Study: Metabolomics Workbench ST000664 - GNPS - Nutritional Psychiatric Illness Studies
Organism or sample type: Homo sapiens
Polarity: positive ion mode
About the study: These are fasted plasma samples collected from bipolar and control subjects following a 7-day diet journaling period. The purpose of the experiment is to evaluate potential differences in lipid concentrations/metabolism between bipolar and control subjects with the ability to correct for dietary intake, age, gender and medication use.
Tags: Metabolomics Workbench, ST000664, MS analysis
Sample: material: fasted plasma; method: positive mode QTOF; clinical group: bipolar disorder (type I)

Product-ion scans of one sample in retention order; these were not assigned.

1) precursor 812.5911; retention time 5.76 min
754.5383	100
812.5965	40
184.0732	14
627.5323	8
752.5247	4

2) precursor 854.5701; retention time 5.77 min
854.5681	100
577.5182	25
184.0733	13
837.5533	3

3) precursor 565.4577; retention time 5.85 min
371.0535	100
565.4513	30
195.0358	24
489.3911	11
329.0068	11
59.0626	5
310.9994	5
550.4294	4
429.3717	4
116.9679	4
353.0461	3

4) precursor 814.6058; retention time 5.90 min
756.5515	100
814.6052	18
184.0734	13

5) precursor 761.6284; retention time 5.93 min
703.5721	100
184.0730	30
761.6248	13

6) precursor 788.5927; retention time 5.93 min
730.5359	100
184.0732	75
603.5252	12
647.5073	5
780.5558	4

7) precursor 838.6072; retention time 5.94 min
780.5505	100
838.6050	14
184.0733	12

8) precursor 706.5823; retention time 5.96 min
706.5837	100
184.0740	31
185.0770	14
186.0784	11
688.5745	2
187.0815	2

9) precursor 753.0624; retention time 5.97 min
725.5565	100
703.5746	75
184.0743	37
666.4839	33
542.4882	25
743.4525	19
753.0539	18
619.4630	11
726.5599	5
597.4907	5
723.0414	4

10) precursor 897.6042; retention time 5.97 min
703.5732	100
184.0735	19
897.5991	18

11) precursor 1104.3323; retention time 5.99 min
703.5724	100
725.5546	99
1104.3307	54
802.5375	15
184.0744	15
726.5652	11
666.4744	11
780.5638	8
542.4920	6
704.5824	5
666.4991	5
667.4758	5
726.5437	4

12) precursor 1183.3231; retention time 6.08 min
1183.3201	100
804.5474	58
805.5538	32
782.5703	27
778.5372	25
779.5383	18
806.5601	18
780.5521	14
802.5259	14
828.5441	7
756.5584	6
745.4731	5
781.5562	4
783.5674	4
807.5747	4
803.5402	4
184.0737	4
744.5655	4
746.4905	3
725.5641	3
621.4857	3
768.5441	2

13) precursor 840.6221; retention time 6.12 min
782.5645	100
840.6178	17
184.0732	12

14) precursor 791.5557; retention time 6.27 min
733.5567	100
184.0741	18
732.5520	8
782.5701	5
783.5723	5

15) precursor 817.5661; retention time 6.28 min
817.5752	100
759.5720	60
806.5659	40
184.0738	27
808.5823	22
809.5891	22
807.5705	13
810.5853	8
769.4788	7
645.4842	4
758.5624	3
758.4852	3
185.0772	3
805.5541	3

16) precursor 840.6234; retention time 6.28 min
782.5671	100
840.6208	15
184.0739	12

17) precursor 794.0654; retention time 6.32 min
782.5658	100
783.5698	88
184.0734	61
621.4813	17
745.4740	16
794.0607	13
746.4818	13
622.4870	13
784.5798	6
785.5765	5
786.5934	4
185.0762	3

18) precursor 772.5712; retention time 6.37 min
772.5757	100
184.0733	22
758.5665	15
583.5469	6
185.0771	5
581.5414	5
760.5753	3
385.2724	3
575.5056	2
761.5659	2
582.5444	2
759.5692	2
755.5591	2
125.0007	2
198.0884	2
496.3442	2
186.0775	2
502.3211	1
580.5353	1
764.5735	1
478.3329	1
770.5582	1

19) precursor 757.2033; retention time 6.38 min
184.0732	100
185.0762	11
754.5184	6
125.0003	4
755.5308	4
502.3082	3
754.5576	3
576.5032	3
732.5554	3

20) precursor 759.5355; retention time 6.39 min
184.0728	100
185.0753	38
757.1381	23
125.0001	11
184.9626	7
497.3415	6
184.8500	5
86.0976	5
496.3373	4
576.5037	3

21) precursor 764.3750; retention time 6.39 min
623.5010	100
579.5327	73
184.0718	8

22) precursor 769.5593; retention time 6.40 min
580.5370	100
758.5676	46
579.5341	12
184.0727	12
752.5486	8
721.4757	7
759.5714	6
597.4832	5
760.5759	4
761.5772	3

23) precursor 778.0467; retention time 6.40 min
778.0425	100
502.3285	12
478.3293	11
758.5741	5
184.0735	5
575.5007	4
503.3277	4
737.4361	3
479.3316	3
649.9279	3
759.5656	3
758.5460	2
738.4444	2
649.4290	2
580.5323	2
576.5009	1
772.5118	1
665.2783	1
443.2613	1
756.5490	1
756.5829	1
521.7961	1

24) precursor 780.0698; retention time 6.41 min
759.5703	100
758.5665	71
184.0731	53
760.5712	50
721.4728	15
597.4823	13
185.0756	7
575.4987	4

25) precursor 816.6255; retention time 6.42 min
758.5677	100
184.0734	14
816.6220	14

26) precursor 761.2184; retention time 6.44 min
184.0734	100
185.0761	36
186.0775	20
124.9996	4

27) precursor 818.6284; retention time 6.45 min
760.5730	100
759.5696	15
184.0727	14
185.0753	3

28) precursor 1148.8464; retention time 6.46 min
758.5680	100
780.5494	95
781.5474	49
1148.8407	36
759.5740	34
782.5671	16
184.0734	9
721.4810	6
722.4835	3

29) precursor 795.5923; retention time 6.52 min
579.5316	100
784.5811	86
184.0728	35
785.5891	16
778.5612	14
747.4916	13
782.5640	12
781.5502	11
759.5717	10
623.4965	9
786.5925	9
758.5670	8
780.5491	7
783.5750	7
654.5541	4
760.5731	4
787.5892	4
185.0766	4
626.5179	3
606.5435	3

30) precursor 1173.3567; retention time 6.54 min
780.5517	100
1173.3435	99
758.5683	97
806.5677	55
782.5677	46
808.5840	43
784.5850	42
804.5493	40
781.5549	31
746.5644	29
830.5577	26
759.5686	21
807.5654	17
184.0731	17
785.5868	11
796.5787	10
721.4764	9
831.5730	7
805.5703	5
783.5693	5
809.5778	5
805.5455	4
